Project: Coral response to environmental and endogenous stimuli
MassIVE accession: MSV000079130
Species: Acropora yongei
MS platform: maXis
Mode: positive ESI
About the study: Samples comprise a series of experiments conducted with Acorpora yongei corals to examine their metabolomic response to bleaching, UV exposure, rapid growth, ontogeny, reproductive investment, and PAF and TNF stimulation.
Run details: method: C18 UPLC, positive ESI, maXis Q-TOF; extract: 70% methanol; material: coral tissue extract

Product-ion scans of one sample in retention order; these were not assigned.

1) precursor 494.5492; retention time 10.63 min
```
492.418 -> 0.764
492.303 -> 0.836
348.215 -> 0.745
281.183 -> 0.982
270.329 -> 0.945
245.167 -> 0.745
242.284 -> 0.836
226.953 -> 0.927
216.921 -> 0.818
201.958 -> 0.745
179.113 -> 1.000
158.958 -> 0.800
150.979 -> 0.891
123.043 -> 0.764
```

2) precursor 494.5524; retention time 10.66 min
```
492.283 -> 0.444
491.290 -> 0.387
427.355 -> 0.444
379.241 -> 0.387
361.248 -> 0.387
357.147 -> 0.500
343.213 -> 0.427
286.047 -> 0.436
283.163 -> 0.411
283.042 -> 0.549
226.949 -> 0.395
158.965 -> 1.000
149.849 -> 0.387
90.978 -> 0.411
```

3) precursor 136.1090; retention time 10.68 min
```
136.113 -> 0.254
134.097 -> 0.110
122.091 -> 0.076
121.090 -> 1.000
120.082 -> 0.342
118.066 -> 0.063
106.066 -> 0.176
```

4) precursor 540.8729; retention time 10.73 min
```
538.378 -> 0.142
538.330 -> 0.158
339.161 -> 0.132
311.292 -> 0.127
310.976 -> 0.181
310.916 -> 0.147
283.112 -> 0.134
270.978 -> 0.145
233.126 -> 0.134
226.954 -> 0.194
201.962 -> 0.132
200.953 -> 1.000
158.961 -> 0.302
135.003 -> 0.217
```

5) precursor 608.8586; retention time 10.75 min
```
538.290 -> 0.141
533.347 -> 0.146
472.888 -> 0.141
401.720 -> 0.143
337.923 -> 0.252
336.931 -> 0.313
310.927 -> 0.161
278.177 -> 0.156
228.070 -> 0.178
226.959 -> 0.163
209.093 -> 0.143
200.953 -> 1.000
135.008 -> 0.153
133.980 -> 0.141
```

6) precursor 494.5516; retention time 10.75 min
```
492.351 -> 0.614
492.312 -> 0.466
458.297 -> 0.909
433.294 -> 0.477
412.372 -> 0.511
397.221 -> 0.739
357.148 -> 0.580
319.196 -> 0.648
306.967 -> 0.705
265.146 -> 0.477
226.953 -> 0.580
223.989 -> 0.477
209.083 -> 0.545
158.968 -> 1.000
```

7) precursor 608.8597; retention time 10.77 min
```
455.400 -> 0.141
445.134 -> 0.157
377.273 -> 0.145
343.920 -> 0.143
336.927 -> 0.232
297.004 -> 0.134
270.980 -> 0.145
265.960 -> 0.239
253.146 -> 0.129
226.952 -> 0.248
200.954 -> 1.000
153.049 -> 0.143
135.005 -> 0.143
90.974 -> 0.134
```

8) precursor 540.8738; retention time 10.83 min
```
357.947 -> 0.160
291.204 -> 0.186
278.173 -> 0.166
271.975 -> 0.189
269.960 -> 0.169
265.966 -> 0.230
230.930 -> 0.166
226.949 -> 0.340
221.964 -> 0.183
203.156 -> 0.154
200.952 -> 1.000
158.963 -> 0.387
135.002 -> 0.203
129.988 -> 0.163
```

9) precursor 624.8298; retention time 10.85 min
```
622.423 -> 0.203
458.075 -> 0.171
434.885 -> 0.190
406.897 -> 0.171
336.931 -> 0.268
329.250 -> 0.187
227.954 -> 0.190
226.951 -> 1.000
224.104 -> 0.190
218.918 -> 0.358
216.951 -> 0.194
216.925 -> 0.423
200.949 -> 0.239
158.965 -> 0.474
```

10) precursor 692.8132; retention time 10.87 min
```
405.910 -> 0.188
362.925 -> 0.190
352.894 -> 0.283
302.208 -> 0.176
294.949 -> 0.292
284.919 -> 0.315
278.914 -> 0.182
268.938 -> 0.173
226.951 -> 1.000
218.915 -> 0.449
216.926 -> 0.238
200.954 -> 0.277
159.965 -> 0.179
158.964 -> 0.211
```

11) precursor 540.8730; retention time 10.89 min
```
539.311 -> 0.148
475.248 -> 0.155
364.210 -> 0.150
347.204 -> 0.183
327.177 -> 0.168
319.184 -> 0.137
289.113 -> 0.150
283.281 -> 0.145
265.976 -> 0.173
226.957 -> 0.326
200.951 -> 1.000
197.979 -> 0.135
158.969 -> 0.300
107.963 -> 0.145
```

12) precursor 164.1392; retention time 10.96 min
```
149.121 -> 0.260
148.112 -> 0.143
136.108 -> 0.099
135.105 -> 1.000
134.098 -> 0.477
133.075 -> 0.076
122.096 -> 0.067
121.087 -> 0.224
120.083 -> 0.131
117.983 -> 0.075
115.055 -> 0.069
106.067 -> 0.149
93.069 -> 0.076
91.056 -> 0.078
```

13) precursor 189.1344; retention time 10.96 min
```
175.138 -> 0.284
175.117 -> 0.168
174.138 -> 0.136
173.110 -> 0.230
159.093 -> 0.281
150.125 -> 0.247
149.163 -> 0.182
149.119 -> 0.827
148.114 -> 0.315
147.099 -> 0.151
145.094 -> 0.165
135.098 -> 0.153
134.098 -> 1.000
118.970 -> 0.176
```

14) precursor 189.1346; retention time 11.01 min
```
174.117 -> 0.115
172.109 -> 0.108
171.105 -> 0.138
161.118 -> 0.142
156.081 -> 0.076
153.114 -> 0.089
150.092 -> 0.091
149.966 -> 0.053
149.120 -> 0.335
149.085 -> 0.051
135.102 -> 0.119
134.098 -> 1.000
133.076 -> 0.076
108.912 -> 0.108
```

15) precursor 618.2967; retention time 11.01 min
```
616.573 -> 0.229
615.368 -> 0.192
530.850 -> 0.202
524.220 -> 0.205
523.226 -> 0.458
521.224 -> 1.000
519.898 -> 0.219
345.894 -> 0.205
343.135 -> 0.219
329.186 -> 0.185
317.057 -> 0.360
315.063 -> 0.316
226.955 -> 0.370
200.954 -> 0.192
```

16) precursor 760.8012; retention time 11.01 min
```
744.874 -> 0.231
699.563 -> 0.176
582.793 -> 0.188
421.898 -> 0.191
362.929 -> 0.284
352.900 -> 0.278
295.959 -> 0.173
243.938 -> 0.201
227.962 -> 0.204
226.954 -> 1.000
207.018 -> 0.204
200.954 -> 0.327
174.971 -> 0.188
158.966 -> 0.219
```

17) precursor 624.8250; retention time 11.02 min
```
622.388 -> 0.161
621.480 -> 0.237
438.213 -> 0.180
420.898 -> 0.256
336.926 -> 0.200
298.921 -> 0.158
283.970 -> 0.152
269.958 -> 0.169
264.930 -> 0.149
227.953 -> 0.248
226.953 -> 1.000
216.926 -> 0.459
200.949 -> 0.177
158.962 -> 0.335
```

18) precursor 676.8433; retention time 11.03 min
```
612.473 -> 0.194
472.903 -> 1.000
458.412 -> 0.197
407.272 -> 0.191
406.930 -> 0.197
404.919 -> 0.550
362.923 -> 0.256
336.926 -> 0.819
307.149 -> 0.217
265.964 -> 0.337
227.959 -> 0.207
226.952 -> 0.531
200.953 -> 0.527
158.968 -> 0.223
```

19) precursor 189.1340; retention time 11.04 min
```
174.113 -> 0.248
173.108 -> 0.172
159.092 -> 0.237
158.103 -> 0.140
151.128 -> 0.148
150.129 -> 0.174
149.122 -> 0.805
148.117 -> 0.169
147.108 -> 0.145
146.100 -> 0.140
145.097 -> 0.145
135.103 -> 0.193
134.098 -> 1.000
128.967 -> 0.156
```

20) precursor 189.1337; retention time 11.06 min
```
174.136 -> 0.152
173.109 -> 0.195
172.108 -> 0.154
160.106 -> 0.141
159.106 -> 0.146
149.121 -> 0.696
148.110 -> 0.149
146.082 -> 0.141
135.104 -> 0.144
134.098 -> 1.000
133.095 -> 0.130
120.965 -> 0.138
106.903 -> 0.160
100.959 -> 0.154
```

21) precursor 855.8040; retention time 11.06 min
```
852.665 -> 0.180
514.904 -> 0.304
498.911 -> 0.177
447.912 -> 0.388
446.902 -> 0.382
430.917 -> 0.481
378.905 -> 0.283
362.929 -> 0.220
294.939 -> 0.388
243.928 -> 0.193
226.951 -> 1.000
216.925 -> 0.208
159.974 -> 0.183
158.966 -> 0.363
```

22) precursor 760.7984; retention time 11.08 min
```
757.631 -> 0.240
434.887 -> 0.426
430.917 -> 0.295
422.883 -> 0.267
421.937 -> 0.306
399.932 -> 0.248
376.907 -> 0.240
362.982 -> 0.271
352.902 -> 0.453
263.129 -> 0.275
226.954 -> 1.000
218.925 -> 0.368
216.922 -> 0.298
158.967 -> 0.256
```

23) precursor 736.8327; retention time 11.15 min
```
702.914 -> 0.140
554.403 -> 0.165
499.896 -> 0.196
465.225 -> 0.172
462.311 -> 0.148
431.925 -> 0.215
430.913 -> 0.153
374.268 -> 0.155
362.931 -> 0.266
338.103 -> 0.153
336.923 -> 0.157
246.118 -> 0.218
226.952 -> 1.000
158.964 -> 0.182
```

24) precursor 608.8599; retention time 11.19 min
```
607.305 -> 0.169
510.922 -> 0.151
380.852 -> 0.189
357.240 -> 0.177
289.905 -> 0.204
254.944 -> 0.195
249.159 -> 0.157
227.958 -> 0.201
226.951 -> 0.586
200.980 -> 0.204
200.954 -> 1.000
158.966 -> 0.163
135.005 -> 0.340
126.969 -> 0.177
```

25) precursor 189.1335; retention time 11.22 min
```
175.117 -> 0.175
174.131 -> 0.172
174.111 -> 0.182
160.113 -> 0.233
150.124 -> 0.252
149.120 -> 0.605
146.084 -> 0.150
144.083 -> 0.105
136.107 -> 0.318
135.097 -> 0.210
134.098 -> 1.000
128.969 -> 0.137
93.093 -> 0.054
```

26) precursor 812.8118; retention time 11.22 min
```
474.932 -> 0.217
472.898 -> 0.318
447.918 -> 0.155
430.916 -> 0.259
404.923 -> 0.190
404.913 -> 0.219
362.929 -> 0.315
352.913 -> 0.184
336.924 -> 1.000
268.938 -> 0.160
242.929 -> 0.150
226.953 -> 0.569
200.953 -> 0.471
158.968 -> 0.160
```

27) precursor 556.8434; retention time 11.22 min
```
554.877 -> 0.192
554.332 -> 0.185
489.234 -> 0.189
386.283 -> 0.225
343.112 -> 0.225
336.925 -> 0.447
308.905 -> 0.205
251.120 -> 0.232
235.129 -> 0.189
226.950 -> 1.000
216.925 -> 0.460
200.953 -> 0.192
158.963 -> 0.219
135.002 -> 0.229
```

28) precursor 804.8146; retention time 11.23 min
```
801.631 -> 0.142
708.815 -> 0.150
498.918 -> 0.193
465.215 -> 0.147
462.870 -> 0.137
430.946 -> 0.150
430.917 -> 0.387
362.928 -> 0.232
315.233 -> 0.139
294.942 -> 0.211
258.929 -> 0.160
226.954 -> 1.000
225.917 -> 0.150
158.968 -> 0.309
```

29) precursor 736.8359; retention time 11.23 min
```
666.814 -> 0.215
566.896 -> 0.316
551.856 -> 0.208
534.404 -> 0.243
463.257 -> 0.226
439.184 -> 0.198
431.903 -> 0.330
430.917 -> 0.194
362.929 -> 0.524
294.935 -> 0.212
227.955 -> 0.208
226.954 -> 1.000
200.964 -> 0.188
158.967 -> 0.264
```

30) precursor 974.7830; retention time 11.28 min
```
813.779 -> 0.234
770.849 -> 0.264
702.857 -> 0.355
634.879 -> 0.355
568.912 -> 0.222
566.892 -> 0.388
502.863 -> 0.202
498.901 -> 0.589
431.905 -> 0.215
430.913 -> 1.000
362.924 -> 0.365
352.894 -> 0.231
226.949 -> 0.746
158.970 -> 0.234
```

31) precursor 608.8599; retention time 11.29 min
```
588.031 -> 0.112
495.288 -> 0.089
375.366 -> 0.096
336.926 -> 0.190
270.977 -> 0.224
239.957 -> 0.097
226.954 -> 0.264
201.947 -> 0.100
200.954 -> 1.000
197.979 -> 0.086
177.089 -> 0.078
135.000 -> 0.156
130.988 -> 0.083
129.992 -> 0.081
```

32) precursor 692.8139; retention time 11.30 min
```
599.612 -> 0.199
430.926 -> 0.355
354.894 -> 0.202
352.897 -> 0.681
336.921 -> 0.238
294.937 -> 0.195
284.910 -> 0.248
270.973 -> 0.293
265.966 -> 0.290
226.951 -> 1.000
216.921 -> 0.303
200.951 -> 0.215
158.965 -> 0.277
148.000 -> 0.222
```

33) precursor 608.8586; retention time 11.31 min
```
607.298 -> 0.135
606.436 -> 0.171
399.060 -> 0.135
337.927 -> 0.178
336.928 -> 0.200
317.187 -> 0.164
270.980 -> 0.318
270.046 -> 0.145
226.954 -> 0.328
200.952 -> 1.000
161.017 -> 0.143
158.965 -> 0.249
135.002 -> 0.245
115.076 -> 0.164
```

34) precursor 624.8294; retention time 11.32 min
```
559.409 -> 0.177
480.837 -> 0.187
434.886 -> 0.394
429.170 -> 0.187
366.905 -> 0.300
355.896 -> 0.181
352.893 -> 0.197
336.920 -> 0.229
282.971 -> 0.165
230.937 -> 0.184
226.952 -> 1.000
218.918 -> 0.213
216.922 -> 0.503
200.951 -> 0.403
```

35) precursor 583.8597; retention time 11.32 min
```
538.391 -> 0.160
497.336 -> 0.179
243.943 -> 0.321
242.933 -> 0.218
242.002 -> 0.157
227.953 -> 0.163
226.954 -> 1.000
200.952 -> 0.231
174.934 -> 0.163
165.052 -> 0.163
160.966 -> 0.157
158.966 -> 0.369
140.954 -> 0.167
135.009 -> 0.183
```

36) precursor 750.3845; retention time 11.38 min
```
711.377 -> 0.358
710.376 -> 0.579
709.377 -> 1.000
693.333 -> 0.132
598.859 -> 0.144
499.277 -> 0.117
404.913 -> 0.121
362.925 -> 0.136
336.926 -> 0.142
279.264 -> 0.121
235.102 -> 0.115
226.954 -> 0.326
192.111 -> 0.123
150.136 -> 0.117
```

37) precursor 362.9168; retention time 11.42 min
```
361.218 -> 0.169
232.055 -> 0.169
230.062 -> 0.166
226.955 -> 0.464
226.037 -> 0.154
212.048 -> 0.139
179.049 -> 0.172
159.989 -> 0.145
158.965 -> 1.000
150.134 -> 0.139
125.095 -> 0.198
123.120 -> 0.157
123.085 -> 0.142
90.977 -> 0.139
```

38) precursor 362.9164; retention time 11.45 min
```
304.146 -> 0.183
271.244 -> 0.166
252.090 -> 0.159
243.062 -> 0.156
242.052 -> 0.163
240.056 -> 0.232
230.055 -> 0.422
227.953 -> 0.377
226.954 -> 0.505
160.971 -> 0.163
158.965 -> 1.000
135.076 -> 0.180
123.082 -> 0.159
90.978 -> 0.357
```

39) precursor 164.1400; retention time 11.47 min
```
164.144 -> 0.278
160.114 -> 0.065
149.122 -> 0.371
148.114 -> 0.367
146.095 -> 0.083
136.106 -> 0.134
135.105 -> 1.000
134.098 -> 0.728
123.987 -> 0.070
121.088 -> 0.068
120.082 -> 0.176
119.079 -> 0.090
93.074 -> 0.097
91.054 -> 0.065
```

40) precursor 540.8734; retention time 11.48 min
```
539.279 -> 0.165
385.181 -> 0.176
375.934 -> 0.126
276.938 -> 0.129
271.976 -> 0.132
270.982 -> 0.217
248.084 -> 0.154
226.948 -> 0.129
201.952 -> 0.124
200.953 -> 1.000
158.969 -> 0.525
135.005 -> 0.349
132.993 -> 0.154
129.991 -> 0.137
```

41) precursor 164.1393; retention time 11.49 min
```
164.142 -> 0.221
149.122 -> 0.163
148.116 -> 0.126
146.074 -> 0.074
137.116 -> 0.073
136.109 -> 0.165
135.106 -> 1.000
134.099 -> 0.813
132.080 -> 0.080
121.086 -> 0.077
120.082 -> 0.169
119.074 -> 0.081
106.069 -> 0.147
95.092 -> 0.098
```

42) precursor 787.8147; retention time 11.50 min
```
624.976 -> 0.238
543.366 -> 0.176
446.909 -> 0.191
431.931 -> 0.210
430.919 -> 0.293
379.922 -> 0.222
378.923 -> 0.346
362.929 -> 0.355
311.928 -> 0.401
310.957 -> 0.225
275.124 -> 0.191
242.936 -> 0.247
241.150 -> 0.173
226.953 -> 1.000
```

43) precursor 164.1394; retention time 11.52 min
```
150.121 -> 0.107
149.122 -> 0.409
148.113 -> 0.323
138.089 -> 0.072
136.108 -> 0.194
135.107 -> 0.959
134.098 -> 1.000
124.116 -> 0.079
121.086 -> 0.085
120.083 -> 0.465
119.080 -> 0.076
117.058 -> 0.094
109.079 -> 0.100
107.070 -> 0.081
```

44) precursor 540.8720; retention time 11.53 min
```
540.866 -> 0.120
507.810 -> 0.126
335.154 -> 0.108
321.171 -> 0.157
249.139 -> 0.114
226.952 -> 0.197
201.954 -> 0.116
200.955 -> 1.000
197.974 -> 0.130
180.988 -> 0.106
160.970 -> 0.114
158.967 -> 0.373
140.041 -> 0.112
135.004 -> 0.315
```

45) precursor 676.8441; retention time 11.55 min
```
674.618 -> 0.202
540.897 -> 0.155
472.901 -> 0.368
438.192 -> 0.150
430.915 -> 0.220
404.916 -> 0.513
385.177 -> 0.168
337.928 -> 0.231
336.927 -> 1.000
265.964 -> 0.272
242.929 -> 0.150
227.957 -> 0.153
226.953 -> 0.275
200.952 -> 0.342
```

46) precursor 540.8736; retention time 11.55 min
```
497.301 -> 0.164
416.878 -> 0.140
393.245 -> 0.220
379.158 -> 0.211
265.960 -> 0.146
230.952 -> 0.149
226.957 -> 0.506
201.955 -> 0.152
200.952 -> 1.000
197.979 -> 0.143
158.963 -> 0.220
135.001 -> 0.202
132.989 -> 0.143
129.987 -> 0.173
```

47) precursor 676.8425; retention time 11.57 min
```
473.905 -> 0.297
472.901 -> 0.610
447.909 -> 0.238
432.908 -> 0.203
404.914 -> 0.796
389.221 -> 0.259
362.924 -> 0.252
336.928 -> 1.000
294.950 -> 0.214
268.971 -> 0.276
243.919 -> 0.193
226.951 -> 0.848
200.951 -> 0.438
158.966 -> 0.248
```

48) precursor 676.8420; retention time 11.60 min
```
558.854 -> 0.182
509.428 -> 0.173
472.908 -> 0.301
404.912 -> 0.649
401.936 -> 0.268
362.933 -> 0.202
337.934 -> 0.185
336.929 -> 1.000
301.289 -> 0.176
268.941 -> 0.185
265.963 -> 0.414
226.953 -> 0.384
200.952 -> 0.470
150.135 -> 0.241
```

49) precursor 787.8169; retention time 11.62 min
```
631.751 -> 0.140
608.878 -> 0.153
514.908 -> 0.144
514.893 -> 0.144
472.897 -> 0.138
464.877 -> 0.122
448.947 -> 0.164
383.066 -> 0.131
378.900 -> 0.162
362.926 -> 0.323
311.945 -> 0.133
311.018 -> 0.129
226.951 -> 1.000
135.007 -> 0.127
```

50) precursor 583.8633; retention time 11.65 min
```
529.928 -> 0.160
447.889 -> 0.184
408.900 -> 0.157
380.990 -> 0.157
362.927 -> 0.270
311.929 -> 0.276
311.039 -> 0.163
294.941 -> 0.202
242.924 -> 0.240
226.952 -> 1.000
201.952 -> 0.172
200.950 -> 0.151
158.965 -> 0.294
150.979 -> 0.163
```

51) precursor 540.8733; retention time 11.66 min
```
538.385 -> 0.179
470.270 -> 0.149
404.915 -> 0.239
400.238 -> 0.154
367.210 -> 0.147
338.945 -> 0.154
336.931 -> 0.833
270.977 -> 0.363
268.940 -> 0.159
265.964 -> 0.144
226.951 -> 0.580
201.959 -> 0.129
200.953 -> 1.000
134.995 -> 0.192
```

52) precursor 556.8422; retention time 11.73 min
```
447.328 -> 0.179
381.191 -> 0.179
362.151 -> 0.191
341.157 -> 0.179
265.960 -> 0.163
227.958 -> 0.188
226.952 -> 1.000
218.922 -> 0.229
217.049 -> 0.179
216.924 -> 0.630
200.954 -> 0.251
198.051 -> 0.179
158.963 -> 0.552
150.929 -> 0.191
```

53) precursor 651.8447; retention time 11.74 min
```
613.560 -> 0.138
498.903 -> 0.146
465.245 -> 0.146
422.882 -> 0.151
411.058 -> 0.151
396.840 -> 0.146
336.926 -> 0.141
310.933 -> 0.136
243.939 -> 0.353
243.124 -> 0.149
226.953 -> 1.000
199.064 -> 0.167
175.948 -> 0.167
158.964 -> 0.342
```

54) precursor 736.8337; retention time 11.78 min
```
567.412 -> 0.161
566.892 -> 0.212
515.906 -> 0.167
464.895 -> 0.140
464.822 -> 0.143
447.907 -> 0.167
430.914 -> 0.384
392.906 -> 0.151
383.328 -> 0.172
362.929 -> 0.188
227.950 -> 0.156
226.954 -> 1.000
226.855 -> 0.156
158.967 -> 0.272
```

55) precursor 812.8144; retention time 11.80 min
```
611.924 -> 0.188
608.883 -> 0.335
540.886 -> 0.315
537.899 -> 0.210
474.938 -> 0.250
472.904 -> 0.330
469.930 -> 0.172
451.334 -> 0.175
430.923 -> 0.238
404.924 -> 0.205
226.953 -> 0.472
151.132 -> 0.330
150.130 -> 1.000
135.107 -> 0.308
```

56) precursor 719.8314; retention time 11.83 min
```
534.338 -> 0.146
430.915 -> 0.182
420.895 -> 0.141
378.923 -> 0.141
310.963 -> 0.141
310.923 -> 0.211
294.942 -> 0.294
243.947 -> 0.190
242.921 -> 0.141
230.938 -> 0.151
226.953 -> 1.000
200.956 -> 0.383
174.954 -> 0.159
159.964 -> 0.138
```

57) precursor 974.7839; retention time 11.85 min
```
702.865 -> 0.225
685.445 -> 0.232
634.877 -> 0.308
568.935 -> 0.206
566.891 -> 0.781
514.039 -> 0.213
498.900 -> 0.575
430.911 -> 0.679
362.928 -> 0.695
317.166 -> 0.197
311.192 -> 0.225
311.152 -> 0.229
226.954 -> 1.000
197.982 -> 0.213
```

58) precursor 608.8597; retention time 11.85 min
```
563.400 -> 0.160
472.894 -> 0.146
451.202 -> 0.157
338.920 -> 0.160
336.933 -> 0.316
310.938 -> 0.157
270.975 -> 0.261
265.969 -> 0.253
226.953 -> 0.388
201.953 -> 0.157
200.953 -> 1.000
181.084 -> 0.162
158.973 -> 0.157
135.007 -> 0.218
```

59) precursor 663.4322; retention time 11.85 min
```
661.526 -> 0.163
608.394 -> 0.566
607.390 -> 0.639
553.326 -> 0.420
552.324 -> 0.343
551.326 -> 1.000
496.270 -> 0.354
495.272 -> 0.482
466.879 -> 0.149
439.227 -> 0.308
352.899 -> 0.347
326.909 -> 0.142
265.967 -> 0.252
226.950 -> 0.235
```

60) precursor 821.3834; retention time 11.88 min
```
786.528 -> 0.144
687.434 -> 0.241
686.438 -> 0.894
685.682 -> 0.173
685.435 -> 1.000
592.857 -> 0.140
540.883 -> 0.144
480.832 -> 0.122
472.881 -> 0.149
420.883 -> 0.277
268.961 -> 0.126
226.952 -> 0.160
161.113 -> 0.122
158.969 -> 0.338
```

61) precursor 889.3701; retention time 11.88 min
```
687.431 -> 0.140
685.438 -> 0.301
676.852 -> 0.162
635.985 -> 0.122
515.898 -> 0.138
430.913 -> 0.164
430.853 -> 0.118
326.908 -> 0.122
227.960 -> 0.127
226.950 -> 1.000
226.218 -> 0.245
225.142 -> 0.129
181.177 -> 0.131
158.964 -> 0.555
```

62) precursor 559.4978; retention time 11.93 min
```
557.423 -> 0.500
367.070 -> 0.310
341.097 -> 0.287
253.147 -> 0.368
226.956 -> 0.919
218.931 -> 0.333
216.929 -> 0.885
201.959 -> 0.305
200.958 -> 0.293
172.964 -> 0.356
162.943 -> 0.299
158.964 -> 1.000
139.040 -> 0.351
90.978 -> 0.310
```

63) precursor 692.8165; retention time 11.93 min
```
441.964 -> 0.173
354.903 -> 0.158
352.906 -> 0.202
346.940 -> 0.165
294.945 -> 0.279
284.911 -> 0.287
276.171 -> 0.173
265.965 -> 0.163
227.966 -> 0.168
226.954 -> 1.000
216.925 -> 0.367
201.117 -> 0.171
200.960 -> 0.245
159.979 -> 0.194
```

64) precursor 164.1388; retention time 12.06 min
```
150.125 -> 0.099
149.120 -> 0.279
148.112 -> 0.281
137.112 -> 0.054
136.107 -> 0.163
135.105 -> 1.000
134.096 -> 0.709
133.087 -> 0.071
131.072 -> 0.054
122.084 -> 0.065
121.093 -> 0.076
120.083 -> 0.170
106.069 -> 0.104
93.072 -> 0.063
```

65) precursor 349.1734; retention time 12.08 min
```
250.761 -> 0.689
248.111 -> 0.525
240.055 -> 0.689
237.111 -> 1.000
236.204 -> 0.656
186.134 -> 0.738
147.009 -> 0.787
93.068 -> 0.754
```

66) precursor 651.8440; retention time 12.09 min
```
572.485 -> 0.190
516.327 -> 0.165
394.884 -> 0.159
379.904 -> 0.173
357.974 -> 0.162
318.201 -> 0.153
294.944 -> 0.151
265.962 -> 0.230
227.952 -> 0.151
226.950 -> 1.000
218.921 -> 0.176
200.960 -> 0.403
158.965 -> 0.537
90.982 -> 0.170
```

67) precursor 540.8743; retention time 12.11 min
```
539.353 -> 0.135
379.922 -> 0.120
336.940 -> 0.140
294.861 -> 0.133
259.115 -> 0.138
226.949 -> 0.165
201.962 -> 0.128
200.952 -> 1.000
197.976 -> 0.160
189.049 -> 0.135
158.966 -> 0.243
135.003 -> 0.198
129.989 -> 0.178
90.976 -> 0.143
```

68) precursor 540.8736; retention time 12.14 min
```
321.109 -> 0.139
298.932 -> 0.181
270.980 -> 0.175
242.923 -> 0.142
231.924 -> 0.133
226.952 -> 0.230
201.954 -> 0.166
201.004 -> 0.160
200.954 -> 1.000
179.111 -> 0.178
174.948 -> 0.175
158.964 -> 0.604
135.008 -> 0.236
129.990 -> 0.136
```

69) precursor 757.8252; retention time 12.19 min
```
566.902 -> 0.288
556.855 -> 0.298
499.143 -> 0.214
498.906 -> 0.324
488.876 -> 0.284
420.887 -> 0.371
388.154 -> 0.194
362.932 -> 0.438
352.899 -> 0.268
336.935 -> 0.224
243.956 -> 0.201
226.950 -> 1.000
158.963 -> 0.204
129.987 -> 0.221
```

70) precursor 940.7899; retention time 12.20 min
```
801.699 -> 0.181
702.851 -> 0.197
692.752 -> 0.184
680.902 -> 0.194
634.876 -> 0.237
498.902 -> 0.217
472.907 -> 0.211
430.917 -> 0.234
362.927 -> 0.461
313.025 -> 0.217
295.931 -> 0.231
263.125 -> 0.204
226.951 -> 1.000
132.986 -> 0.187
```

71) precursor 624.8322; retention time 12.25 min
```
502.877 -> 0.149
408.901 -> 0.155
362.934 -> 0.171
340.920 -> 0.149
336.941 -> 0.177
294.940 -> 0.146
285.929 -> 0.213
253.074 -> 0.180
227.956 -> 0.166
226.955 -> 1.000
218.925 -> 0.384
216.926 -> 0.630
200.958 -> 0.157
148.939 -> 0.160
```

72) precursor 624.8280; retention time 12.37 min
```
557.179 -> 0.198
488.877 -> 0.268
474.928 -> 0.217
430.915 -> 0.303
420.888 -> 0.415
362.922 -> 0.412
353.915 -> 0.300
352.895 -> 0.288
336.933 -> 0.339
242.928 -> 0.307
226.952 -> 1.000
216.923 -> 0.463
158.965 -> 0.288
150.976 -> 0.208
```

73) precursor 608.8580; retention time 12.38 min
```
565.337 -> 0.094
404.908 -> 0.086
379.922 -> 0.095
338.044 -> 0.071
336.927 -> 0.234
310.152 -> 0.072
270.987 -> 0.071
268.006 -> 0.072
266.984 -> 0.072
265.962 -> 0.112
227.955 -> 0.077
226.955 -> 0.196
200.952 -> 1.000
158.962 -> 0.183
```

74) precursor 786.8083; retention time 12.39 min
```
736.867 -> 0.224
651.873 -> 0.332
579.914 -> 0.191
515.888 -> 0.510
514.913 -> 0.214
464.911 -> 0.220
430.915 -> 0.283
422.893 -> 0.171
381.191 -> 0.197
362.926 -> 0.306
227.961 -> 0.211
226.951 -> 1.000
218.927 -> 0.174
151.130 -> 0.197
```

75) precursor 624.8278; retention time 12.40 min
```
621.403 -> 0.133
554.384 -> 0.130
483.371 -> 0.143
476.882 -> 0.141
438.375 -> 0.130
434.899 -> 0.148
372.876 -> 0.148
362.917 -> 0.130
357.143 -> 0.141
352.902 -> 0.169
226.953 -> 1.000
216.924 -> 0.297
200.953 -> 0.422
158.963 -> 0.182
```

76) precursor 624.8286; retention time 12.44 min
```
420.881 -> 0.174
404.926 -> 0.171
362.933 -> 0.201
354.903 -> 0.164
352.899 -> 0.255
298.921 -> 0.195
270.986 -> 0.195
243.932 -> 0.188
226.953 -> 1.000
218.920 -> 0.201
216.924 -> 0.534
202.961 -> 0.181
200.953 -> 0.178
158.966 -> 0.346
```

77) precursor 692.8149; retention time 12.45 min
```
689.237 -> 0.180
570.874 -> 0.291
542.862 -> 0.192
502.864 -> 0.192
434.905 -> 0.223
420.888 -> 0.173
362.922 -> 0.186
352.896 -> 0.350
226.951 -> 1.000
218.924 -> 0.251
216.925 -> 0.551
200.954 -> 0.468
158.965 -> 0.437
118.977 -> 0.220
```

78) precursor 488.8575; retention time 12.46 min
```
451.020 -> 0.123
435.879 -> 0.118
378.082 -> 0.146
366.894 -> 0.159
353.262 -> 0.170
343.279 -> 0.129
315.195 -> 0.177
284.911 -> 0.254
276.941 -> 0.121
230.925 -> 0.131
226.954 -> 1.000
216.924 -> 0.514
181.079 -> 0.118
158.965 -> 0.380
```

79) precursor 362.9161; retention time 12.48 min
```
346.199 -> 0.100
345.237 -> 0.117
277.204 -> 0.138
241.068 -> 0.200
230.060 -> 0.131
227.047 -> 0.072
226.958 -> 0.155
223.189 -> 0.141
222.951 -> 0.086
193.002 -> 0.138
188.120 -> 0.179
158.966 -> 1.000
112.964 -> 0.162
90.965 -> 0.186
```

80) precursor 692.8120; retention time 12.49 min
```
472.932 -> 0.144
434.891 -> 0.156
362.932 -> 0.230
354.884 -> 0.233
352.902 -> 0.314
284.907 -> 0.189
238.103 -> 0.153
230.932 -> 0.175
226.954 -> 1.000
218.916 -> 0.228
216.925 -> 0.357
208.953 -> 0.146
200.949 -> 0.225
158.965 -> 0.221
```

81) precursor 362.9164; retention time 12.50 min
```
361.170 -> 0.125
291.193 -> 0.131
275.203 -> 0.117
248.172 -> 0.097
242.058 -> 0.099
240.059 -> 0.271
235.097 -> 0.146
230.064 -> 0.227
226.975 -> 0.154
226.951 -> 0.324
160.967 -> 0.128
158.966 -> 1.000
137.120 -> 0.167
90.975 -> 0.431
```

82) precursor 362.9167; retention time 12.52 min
```
344.224 -> 0.093
254.059 -> 0.135
242.058 -> 0.108
232.058 -> 0.167
230.063 -> 0.192
226.953 -> 0.274
180.148 -> 0.122
158.965 -> 1.000
157.954 -> 0.097
148.112 -> 0.118
147.118 -> 0.139
128.958 -> 0.124
122.985 -> 0.099
90.976 -> 0.287
```

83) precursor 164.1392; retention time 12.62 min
```
150.122 -> 0.075
149.121 -> 0.427
148.111 -> 0.136
136.109 -> 0.248
135.106 -> 1.000
134.098 -> 0.735
132.084 -> 0.074
131.075 -> 0.081
122.091 -> 0.085
121.089 -> 0.132
108.079 -> 0.085
107.079 -> 0.204
94.075 -> 0.078
91.056 -> 0.084
```

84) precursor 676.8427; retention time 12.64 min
```
475.061 -> 0.214
474.940 -> 0.207
472.898 -> 0.537
470.871 -> 0.197
406.956 -> 0.285
404.916 -> 0.547
362.925 -> 0.246
336.931 -> 1.000
270.978 -> 0.220
265.965 -> 0.243
228.949 -> 0.236
226.952 -> 0.298
200.953 -> 0.288
158.966 -> 0.359
```

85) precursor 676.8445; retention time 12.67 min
```
634.861 -> 0.204
540.934 -> 0.234
540.890 -> 0.210
472.899 -> 0.476
430.919 -> 0.198
404.912 -> 0.449
401.943 -> 0.296
362.955 -> 0.198
362.926 -> 0.272
337.934 -> 0.192
336.928 -> 1.000
294.939 -> 0.228
200.953 -> 0.398
158.970 -> 0.171
```

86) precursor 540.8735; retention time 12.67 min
```
537.311 -> 0.128
524.417 -> 0.110
507.264 -> 0.118
437.227 -> 0.134
268.961 -> 0.144
265.960 -> 0.114
242.941 -> 0.099
202.983 -> 0.103
201.952 -> 0.101
200.950 -> 1.000
174.955 -> 0.105
158.983 -> 0.126
135.005 -> 0.114
129.990 -> 0.105
```

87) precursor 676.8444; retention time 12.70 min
```
472.898 -> 0.492
411.201 -> 0.197
404.912 -> 0.851
362.928 -> 0.246
339.044 -> 0.188
336.930 -> 1.000
276.928 -> 0.214
268.933 -> 0.298
265.960 -> 0.262
226.953 -> 0.550
200.951 -> 0.240
198.960 -> 0.207
132.991 -> 0.188
123.045 -> 0.217
```

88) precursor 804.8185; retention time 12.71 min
```
802.508 -> 0.197
708.106 -> 0.230
638.865 -> 0.193
538.738 -> 0.197
534.801 -> 0.217
504.039 -> 0.186
470.926 -> 0.173
447.912 -> 0.203
430.913 -> 0.180
362.927 -> 0.329
353.067 -> 0.197
268.978 -> 0.180
226.951 -> 1.000
158.964 -> 0.220
```

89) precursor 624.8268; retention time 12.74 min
```
622.468 -> 0.205
621.937 -> 0.196
498.891 -> 0.218
353.908 -> 0.170
336.937 -> 0.413
294.937 -> 0.218
292.222 -> 0.177
227.953 -> 0.331
226.952 -> 1.000
218.920 -> 0.303
216.922 -> 0.306
200.953 -> 0.274
198.983 -> 0.164
158.966 -> 0.347
```

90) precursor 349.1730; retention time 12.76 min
```
331.309 -> 0.662
322.144 -> 0.523
251.130 -> 1.000
242.068 -> 0.508
240.065 -> 0.800
216.046 -> 0.893
```

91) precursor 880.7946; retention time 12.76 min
```
793.119 -> 0.146
744.840 -> 0.328
608.879 -> 0.377
607.887 -> 0.143
542.910 -> 0.149
540.891 -> 0.135
537.903 -> 0.185
472.901 -> 0.262
430.911 -> 0.135
333.955 -> 0.141
309.340 -> 0.162
294.939 -> 0.226
226.953 -> 1.000
215.125 -> 0.146
```
